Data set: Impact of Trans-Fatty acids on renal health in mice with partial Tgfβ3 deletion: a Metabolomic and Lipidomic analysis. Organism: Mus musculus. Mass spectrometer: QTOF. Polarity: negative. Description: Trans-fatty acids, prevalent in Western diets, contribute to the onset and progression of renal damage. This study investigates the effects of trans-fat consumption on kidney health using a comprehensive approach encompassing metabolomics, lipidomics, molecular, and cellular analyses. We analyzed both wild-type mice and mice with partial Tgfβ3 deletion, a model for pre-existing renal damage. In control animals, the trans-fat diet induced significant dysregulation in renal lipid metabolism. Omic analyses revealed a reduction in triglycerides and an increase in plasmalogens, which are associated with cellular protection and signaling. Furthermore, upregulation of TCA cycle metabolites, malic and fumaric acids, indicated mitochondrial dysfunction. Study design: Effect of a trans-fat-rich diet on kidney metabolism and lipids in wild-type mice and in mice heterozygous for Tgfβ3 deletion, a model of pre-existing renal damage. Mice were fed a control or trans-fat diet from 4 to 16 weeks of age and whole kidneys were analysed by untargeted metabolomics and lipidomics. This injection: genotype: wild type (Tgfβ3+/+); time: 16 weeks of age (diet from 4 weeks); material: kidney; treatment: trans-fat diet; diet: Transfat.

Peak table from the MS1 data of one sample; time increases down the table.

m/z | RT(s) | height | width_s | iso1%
95.933 | 43 | 3.6e3 | 4 | -
71.013 | 43 | 3.0e3 | 5 | -
204.003 | 43 | 2.6e3 | 5 | -
243.956 | 43 | 2.1e3 | 5 | -
321.129 | 43 | 1.8e3 | 4 | -
94.980 | 44 | 3.6e3 | 7 | -
507.066 | 44 | 3.1e3 | 5 | -
101.023 | 44 | 3.1e3 | 5 | -
79.956 | 44 | 3.0e3 | 5 | -
377.017 | 44 | 2.6e3 | 5 | -
391.950 | 44 | 2.4e3 | 4 | -
129.018 | 44 | 2.2e3 | 7 | -
85.029 | 44 | 1.6e3 | 5 | -
336.059 | 44 | 1.5e3 | 5 | -
116.034 | 44 | 1.5e3 | 4 | -
481.113 | 44 | 1.4e3 | 5 | -
260.125 | 44 | 1.4e3 | 15 | -
274.001 | 44 | 1.3e3 | 4 | -
252.992 | 44 | 1.2e3 | 7 | -
253.050 | 45 | 3.5e3 | 9 | -
485.085 | 45 | 3.5e3 | 5 | -
191.054 | 45 | 2.3e3 | 5 | -
294.037 | 45 | 2.2e3 | 5 | -
523.040 | 45 | 2.1e3 | 5 | -
560.149 | 45 | 2.1e3 | 5 | -
324.093 | 45 | 2.0e3 | 8 | -
484.039 | 45 | 1.7e3 | 4 | -
411.107 | 45 | 1.7e3 | 4 | -
441.065 | 45 | 1.5e3 | 4 | -
103.002 | 45 | 1.3e3 | 4 | -
120.012 | 45 | 1.3e3 | 8 | -
633.137 | 45 | 1.2e3 | 5 | -
197.026 | 45 | 1.1e3 | 9 | -
638.213 | 46 | 3.6e3 | 5 | -
439.068 | 46 | 3.4e3 | 5 | -
763.226 | 46 | 3.4e3 | 4 | -
450.137 | 46 | 2.9e3 | 6 | -
455.042 | 46 | 2.9e3 | 5 | -
385.138 | 46 | 2.0e3 | 6 | -
594.147 | 46 | 1.6e3 | 5 | -
696.171 | 46 | 1.5e3 | 4 | -
497.025 | 46 | 1.2e3 | 5 | -
212.000 | 46 | 1.2e3 | 4 | -
513.000 | 46 | 1.1e3 | 4 | -
471.151 | 47 | 3.7e3 | 7 | -
403.148 | 47 | 3.1e3 | 8 | -
617.173 | 47 | 2.4e3 | 6 | -
399.900 | 47 | 2.4e3 | 6 | -
189.868 | 47 | 2.2e3 | 6 | -
347.991 | 47 | 2.2e3 | 6 | -
242.980 | 47 | 2.2e3 | 5 | -
655.154 | 47 | 2.2e3 | 4 | -
397.903 | 47 | 2.1e3 | 5 | -
347.860 | 47 | 2.1e3 | 5 | -
389.133 | 47 | 1.9e3 | 8 | -
524.176 | 47 | 1.8e3 | 6 | -
169.047 | 47 | 1.7e3 | 8 | -
237.079 | 47 | 1.5e3 | 5 | -
410.100 | 47 | 1.5e3 | 4 | -
332.995 | 47 | 1.4e3 | 8 | -
159.843 | 47 | 1.4e3 | 6 | -
376.066 | 47 | 1.3e3 | 9 | -
623.108 | 47 | 1.2e3 | 4 | -
341.056 | 47 | 1.1e3 | 14 | -
288.876 | 48 | 3.4e3 | 6 | -
267.945 | 48 | 3.4e3 | 4 | -
202.878 | 48 | 2.7e3 | 5 | -
148.908 | 48 | 2.6e3 | 8 | -
151.896 | 48 | 2.5e3 | 3 | -
183.879 | 48 | 2.4e3 | 6 | -
144.871 | 48 | 2.2e3 | 6 | -
146.982 | 48 | 2.0e3 | 6 | -
156.892 | 48 | 2.0e3 | 10 | -
166.865 | 48 | 1.9e3 | 9 | -
570.172 | 48 | 1.9e3 | 5 | -
150.905 | 48 | 1.4e3 | 6 | -
172.867 | 48 | 1.2e3 | 12 | -
367.924 | 49 | 3.5e3 | 5 | -
362.934 | 49 | 3.3e3 | 7 | -
439.942 | 49 | 2.3e3 | 4 | -
118.899 | 49 | 2.2e3 | 6 | -
217.882 | 49 | 2.1e3 | 7 | -
182.058 | 49 | 1.8e3 | 10 | -
511.965 | 49 | 1.7e3 | 4 | -
217.930 | 49 | 1.7e3 | 9 | -
171.102 | 49 | 1.6e3 | 6 | -
125.097 | 49 | 1.5e3 | 5 | -
293.898 | 49 | 1.4e3 | 4 | -
585.983 | 49 | 1.3e3 | 4 | -
338.109 | 49 | 1.2e3 | 10 | -
277.122 | 50 | 3.0e3 | 9 | -
180.918 | 50 | 2.8e3 | 9 | -
437.947 | 50 | 2.6e3 | 5 | -
126.936 | 50 | 2.0e3 | 4 | -
133.904 | 50 | 1.9e3 | 6 | -
389.965 | 50 | 1.7e3 | 4 | -
93.909 | 50 | 1.6e3 | 8 | -
106.900 | 50 | 1.6e3 | 5 | -
228.988 | 50 | 1.4e3 | 10 | -
144.991 | 50 | 1.4e3 | 4 | -
513.962 | 50 | 1.3e3 | 4 | -
279.032 | 50 | 1.3e3 | 4 | -
629.134 | 50 | 1.1e3 | 8 | -
1010.026 | 50 | 1.0e3 | 4 | -
559.204 | 51 | 3.5e3 | 10 | 22
134.865 | 51 | 3.4e3 | 14 | -
382.001 | 51 | 3.3e3 | 5 | -
376.190 | 51 | 3.2e3 | 4 | -
132.867 | 51 | 2.7e3 | 16 | -
313.118 | 51 | 2.6e3 | 5 | -
90.905 | 51 | 2.3e3 | 44 | -
449.970 | 51 | 2.1e3 | 9 | -
150.980 | 51 | 2.0e3 | 6 | -
157.011 | 51 | 1.8e3 | 7 | -
172.988 | 51 | 1.6e3 | 10 | -
136.863 | 51 | 1.5e3 | 10 | -
370.089 | 51 | 1.5e3 | 13 | -
456.020 | 51 | 1.2e3 | 4 | -
188.948 | 51 | 1.2e3 | 14 | -
257.939 | 51 | 1.0e3 | 6 | -
176.979 | 52 | 2.6e3 | 6 | -
521.993 | 52 | 2.1e3 | 8 | -
267.968 | 52 | 2.0e3 | 11 | -
372.963 | 52 | 1.9e3 | 8 | -
256.934 | 52 | 1.8e3 | 5 | -
165.979 | 52 | 1.6e3 | 6 | -
386.062 | 52 | 1.4e3 | 8 | -
371.959 | 52 | 1.4e3 | 11 | -
208.929 | 52 | 1.3e3 | 8 | -
331.977 | 52 | 1.2e3 | 13 | -
402.976 | 52 | 1.2e3 | 8 | -
299.027 | 52 | 1.2e3 | 9 | -
227.072 | 52 | 1.2e3 | 13 | -
376.952 | 52 | 1.2e3 | 8 | -
523.990 | 52 | 1.1e3 | 12 | -
317.082 | 53 | 3.6e3 | 12 | -
197.061 | 53 | 3.1e3 | 12 | -
128.959 | 53 | 3.0e3 | 9 | -
230.986 | 53 | 2.8e3 | 13 | -
401.019 | 53 | 2.8e3 | 12 | -
152.979 | 53 | 2.5e3 | 16 | -
211.001 | 53 | 2.3e3 | 17 | -
215.052 | 53 | 2.2e3 | 13 | -
280.983 | 53 | 2.1e3 | 14 | -
329.233 | 53 | 1.3e3 | 4 | -
204.984 | 53 | 1.2e3 | 5 | -
444.029 | 53 | 1.1e3 | 8 | -
311.085 | 53 | 1.1e3 | 8 | -
225.055 | 53 | 1.1e3 | 11 | -
183.008 | 53 | 1.0e3 | 6 | -
310.987 | 53 | 9.7e2 | 10 | -
342.004 | 54 | 2.5e3 | 13 | -
402.025 | 54 | 2.1e3 | 11 | -
209.085 | 54 | 1.7e3 | 6 | -
393.958 | 54 | 1.1e3 | 5 | -
327.134 | 54 | 1.0e3 | 8 | -
288.971 | 55 | 3.1e3 | 5 | -
217.899 | 55 | 2.5e3 | 4 | -
260.976 | 55 | 2.4e3 | 5 | -
399.921 | 55 | 2.4e3 | 4 | -
322.045 | 55 | 2.2e3 | 14 | -
303.945 | 55 | 2.1e3 | 7 | -
391.961 | 55 | 2.0e3 | 7 | -
227.928 | 55 | 1.9e3 | 6 | -
290.968 | 55 | 1.7e3 | 4 | -
184.948 | 55 | 1.6e3 | 17 | -
218.906 | 55 | 1.5e3 | 4 | -
228.936 | 55 | 1.4e3 | 4 | -
236.971 | 55 | 1.4e3 | 6 | -
218.981 | 55 | 1.3e3 | 8 | -
274.991 | 55 | 1.2e3 | 6 | -
300.049 | 56 | 3.3e3 | 17 | -
330.978 | 56 | 2.7e3 | 15 | -
357.091 | 56 | 2.0e3 | 16 | -
317.925 | 56 | 1.3e3 | 6 | -
303.030 | 56 | 1.2e3 | 123 | -
183.938 | 56 | 1.1e3 | 6 | -
280.062 | 57 | 2.2e3 | 6 | -
346.056 | 58 | 1.6e3 | 41 | -
346.170 | 58 | 1.5e3 | 5 | -
166.920 | 59 | 2.3e3 | 43 | -
380.977 | 59 | 2.1e3 | 24 | -
323.033 | 59 | 1.3e3 | 8 | -
210.911 | 59 | 1.1e3 | 23 | -
135.902 | 60 | 3.0e3 | 37 | -
196.894 | 60 | 1.4e3 | 57 | -
459.204 | 61 | 1.5e3 | 6 | -
323.030 | 61 | 1.1e3 | 57 | -
163.897 | 62 | 1.2e3 | 36 | -
164.929 | 63 | 1.5e3 | 104 | -
221.154 | 63 | 1.2e3 | 5 | -
447.275 | 63 | 1.1e3 | 7 | -
236.105 | 63 | 1.0e3 | 6 | -
255.909 | 63 | 1.0e3 | 27 | -
344.154 | 64 | 2.9e3 | 6 | -
430.974 | 64 | 2.1e3 | 13 | -
259.022 | 65 | 3.4e3 | 69 | -
415.249 | 65 | 1.5e3 | 7 | -
1047.937 | 65 | 1.2e3 | 45 | -
165.913 | 66 | 1.3e3 | 36 | -
419.280 | 67 | 1.4e3 | 8 | -
120.938 | 68 | 9.8e2 | 64 | -
393.113 | 70 | 9.8e2 | 13 | -
480.970 | 71 | 1.6e3 | 13 | -
311.223 | 72 | 1.2e3 | 9 | -
340.989 | 72 | 9.7e2 | 27 | -
283.137 | 73 | 2.1e3 | 9 | -
218.868 | 73 | 1.1e3 | 22 | -
387.287 | 73 | 9.8e2 | 7 | -
229.010 | 74 | 1.3e3 | 179 | -
61.989 | 74 | 1.3e3 | 26 | -
239.061 | 76 | 3.1e3 | 30 | -
100.953 | 78 | 1.3e3 | 34 | -
158.943 | 79 | 1.1e3 | 72 | -
315.254 | 80 | 2.2e3 | 6 | -
530.968 | 80 | 1.4e3 | 17 | -
385.223 | 82 | 1.3e3 | 5 | -
218.869 | 82 | 1.1e3 | 20 | -
417.229 | 83 | 3.0e3 | 7 | -
269.213 | 84 | 1.4e3 | 10 | -
1186.150 | 85 | 1.4e3 | 7 | -
350.127 | 85 | 1.2e3 | 5 | -
333.136 | 86 | 1.6e3 | 8 | -
580.965 | 90 | 1.2e3 | 15 | -
100.953 | 94 | 1.1e3 | 9 | -
181.064 | 95 | 1.1e3 | 14 | -
221.971 | 96 | 1.0e3 | 12 | -
279.165 | 99 | 3.5e3 | 8 | 15
295.228 | 99 | 2.6e3 | 7 | -
323.169 | 99 | 1.6e3 | 21 | -
485.140 | 99 | 1.4e3 | 18 | 45
664.066 | 100 | 1.9e3 | 14 | 43
492.355 | 100 | 1.5e3 | 4 | -
255.233 | 100 | 1.4e3 | 8 | -
277.185 | 102 | 3.6e3 | 7 | -
248.081 | 103 | 2.3e3 | 53 | -
630.961 | 104 | 1.0e3 | 16 | -
183.011 | 105 | 2.7e3 | 14 | -
197.028 | 105 | 1.7e3 | 17 | -
184.003 | 105 | 9.9e2 | 62 | -
485.279 | 106 | 2.6e3 | 7 | 39
694.956 | 106 | 1.0e3 | 16 | -
529.305 | 107 | 1.6e3 | 7 | -
379.157 | 107 | 1.5e3 | 7 | -
281.249 | 113 | 1.2e3 | 10 | -
172.867 | 113 | 9.9e2 | 78 | -
154.975 | 116 | 3.3e3 | 313 | -
619.289 | 116 | 2.2e3 | 8 | 45
235.925 | 117 | 1.9e3 | 52 | -
283.008 | 117 | 1.0e3 | 75 | -
144.943 | 118 | 1.0e3 | 121 | -
361.169 | 118 | 9.8e2 | 6 | -
421.227 | 120 | 2.4e3 | 7 | -
291.200 | 121 | 2.8e3 | 8 | -
555.273 | 121 | 2.7e3 | 8 | 31
562.315 | 121 | 1.3e3 | 20 | -
386.238 | 122 | 9.9e2 | 8 | -
123.005 | 123 | 1.2e3 | 108 | -
531.273 | 124 | 2.4e3 | 8 | 26
410.237 | 124 | 1.4e3 | 6 | -
119.010 | 124 | 9.8e2 | 27 | -
221.971 | 125 | 1.1e3 | 23 | -
393.173 | 126 | 1.9e3 | 8 | -
680.958 | 126 | 1.1e3 | 18 | -
471.115 | 127 | 9.8e2 | 6 | -
450.263 | 128 | 1.3e3 | 13 | -
1019.957 | 128 | 9.7e2 | 504 | -
327.233 | 129 | 1.3e3 | 18 | -
478.290 | 129 | 1.0e3 | 25 | -
299.259 | 131 | 1.6e3 | 6 | -
680.317 | 131 | 1.1e3 | 9 | -
538.316 | 132 | 3.3e3 | 24 | 31
279.233 | 132 | 3.1e3 | 18 | 23
239.905 | 132 | 1.6e3 | 102 | -
616.300 | 132 | 1.5e3 | 11 | -
710.259 | 132 | 1.5e3 | 10 | 32
457.236 | 132 | 1.0e3 | 15 | -
632.318 | 133 | 2.3e3 | 10 | 41
656.318 | 133 | 2.1e3 | 9 | 38
709.253 | 133 | 1.5e3 | 9 | -
640.300 | 133 | 1.5e3 | 9 | 38
733.252 | 133 | 1.4e3 | 7 | -
734.259 | 133 | 1.2e3 | 8 | -
362.237 | 135 | 1.2e3 | 7 | -
176.950 | 135 | 1.1e3 | 61 | -
571.289 | 139 | 1.2e3 | 9 | -
353.205 | 140 | 2.1e3 | 46 | -
600.203 | 141 | 3.1e3 | 7 | 33
552.310 | 141 | 2.9e3 | 10 | 36
645.201 | 141 | 1.9e3 | 7 | 40
599.196 | 141 | 1.5e3 | 8 | -
598.254 | 141 | 1.2e3 | 9 | -
630.237 | 141 | 9.7e2 | 6 | -
590.249 | 141 | 9.7e2 | 14 | -
597.304 | 142 | 1.6e3 | 6 | 33
452.279 | 143 | 3.3e3 | 7 | 28
305.216 | 143 | 1.8e3 | 9 | -
664.254 | 144 | 1.1e3 | 11 | -
520.385 | 144 | 1.1e3 | 6 | -
376.951 | 144 | 1.0e3 | 98 | -
386.982 | 145 | 1.1e3 | 32 | -
255.943 | 145 | 1.1e3 | 94 | -
505.314 | 146 | 2.7e3 | 12 | 20
129.936 | 146 | 1.1e3 | 12 | -
158.893 | 146 | 1.0e3 | 135 | -
100.953 | 147 | 1.7e3 | 74 | -
557.289 | 148 | 3.3e3 | 7 | 32
108.989 | 148 | 2.0e3 | 84 | -
683.385 | 148 | 2.0e3 | 10 | 41
469.285 | 150 | 2.4e3 | 6 | -
221.969 | 150 | 1.1e3 | 9 | -
407.188 | 151 | 1.1e3 | 9 | -
513.311 | 151 | 1.1e3 | 8 | -
256.949 | 152 | 1.2e3 | 6 | -
184.950 | 153 | 1.8e3 | 200 | -
388.253 | 153 | 1.2e3 | 10 | -
285.040 | 153 | 1.0e3 | 149 | -
530.324 | 154 | 1.4e3 | 10 | -
734.144 | 154 | 1.1e3 | 17 | -
527.298 | 157 | 1.7e3 | 8 | -
520.267 | 157 | 1.4e3 | 12 | -
119.010 | 158 | 1.0e3 | 14 | -
90.998 | 161 | 2.7e3 | 467 | -
597.305 | 161 | 1.5e3 | 12 | -
554.326 | 161 | 1.5e3 | 9 | -
255.233 | 162 | 2.7e3 | 18 | -
417.212 | 162 | 1.6e3 | 19 | 35
570.284 | 162 | 1.4e3 | 20 | -
331.028 | 162 | 1.3e3 | 151 | -
685.255 | 163 | 1.6e3 | 14 | 48
256.934 | 163 | 1.2e3 | 105 | -
409.236 | 163 | 1.1e3 | 13 | -
608.318 | 164 | 2.7e3 | 12 | 33
592.301 | 164 | 1.6e3 | 10 | 30
640.256 | 164 | 1.4e3 | 14 | -
236.951 | 165 | 1.3e3 | 69 | -
403.049 | 167 | 2.1e3 | 342 | -
530.324 | 167 | 1.2e3 | 11 | -
386.984 | 167 | 1.0e3 | 81 | -
166.995 | 169 | 1.6e3 | 349 | -
460.284 | 169 | 1.5e3 | 18 | -
281.967 | 169 | 1.4e3 | 136 | -
176.950 | 169 | 1.0e3 | 23 | -
292.981 | 172 | 9.9e2 | 15 | -
493.240 | 175 | 1.1e3 | 17 | -
512.164 | 175 | 9.8e2 | 17 | -
211.021 | 176 | 2.0e3 | 184 | -
391.225 | 176 | 1.7e3 | 13 | -
281.249 | 177 | 3.4e3 | 16 | 21
578.219 | 177 | 1.6e3 | 13 | 37
546.281 | 178 | 1.9e3 | 16 | 36
623.216 | 178 | 1.4e3 | 14 | -
616.361 | 180 | 2.0e3 | 13 | 39
546.193 | 180 | 1.5e3 | 9 | -
271.228 | 181 | 1.9e3 | 18 | -
248.966 | 181 | 9.9e2 | 44 | -
507.329 | 182 | 1.4e3 | 20 | -
498.193 | 183 | 3.5e3 | 20 | 35
639.396 | 183 | 2.2e3 | 8 | 29
634.334 | 183 | 1.5e3 | 20 | 39
423.254 | 184 | 2.3e3 | 15 | -
738.312 | 184 | 1.1e3 | 6 | 60
469.240 | 184 | 1.1e3 | 15 | -
488.163 | 184 | 9.9e2 | 9 | -
353.207 | 185 | 2.0e3 | 7 | -
221.971 | 187 | 1.2e3 | 13 | -
100.953 | 187 | 1.2e3 | 14 | -
235.925 | 190 | 1.8e3 | 19 | -
176.950 | 190 | 1.1e3 | 55 | -
336.860 | 190 | 1.0e3 | 52 | -
435.252 | 191 | 1.9e3 | 22 | -
102.934 | 191 | 1.6e3 | 110 | -
523.288 | 192 | 3.6e3 | 22 | 26
365.237 | 193 | 1.2e3 | 10 | -
329.961 | 193 | 1.1e3 | 10 | -
299.025 | 194 | 9.8e2 | 68 | -
474.193 | 195 | 2.9e3 | 8 | 33
301.933 | 196 | 1.3e3 | 75 | -
119.010 | 197 | 1.2e3 | 33 | -
61.989 | 197 | 1.1e3 | 51 | -
327.034 | 198 | 1.2e3 | 86 | -
221.975 | 202 | 1.2e3 | 6 | -
524.209 | 202 | 1.1e3 | 7 | -
711.417 | 203 | 2.6e3 | 8 | 31
417.241 | 204 | 1.5e3 | 23 | -
297.244 | 207 | 1.3e3 | 20 | -
389.193 | 207 | 1.1e3 | 20 | -
445.239 | 207 | 1.0e3 | 15 | -
466.331 | 211 | 1.0e3 | 17 | -
100.953 | 213 | 1.3e3 | 13 | -
399.148 | 213 | 1.3e3 | 25 | -
253.218 | 214 | 1.1e3 | 26 | -
430.167 | 214 | 1.0e3 | 24 | -
415.192 | 214 | 9.8e2 | 25 | -
230.957 | 215 | 1.1e3 | 51 | -
299.025 | 216 | 1.0e3 | 76 | -
511.304 | 217 | 1.3e3 | 12 | -
449.270 | 217 | 1.2e3 | 18 | -
569.365 | 218 | 2.0e3 | 13 | -
445.255 | 220 | 2.5e3 | 10 | 26
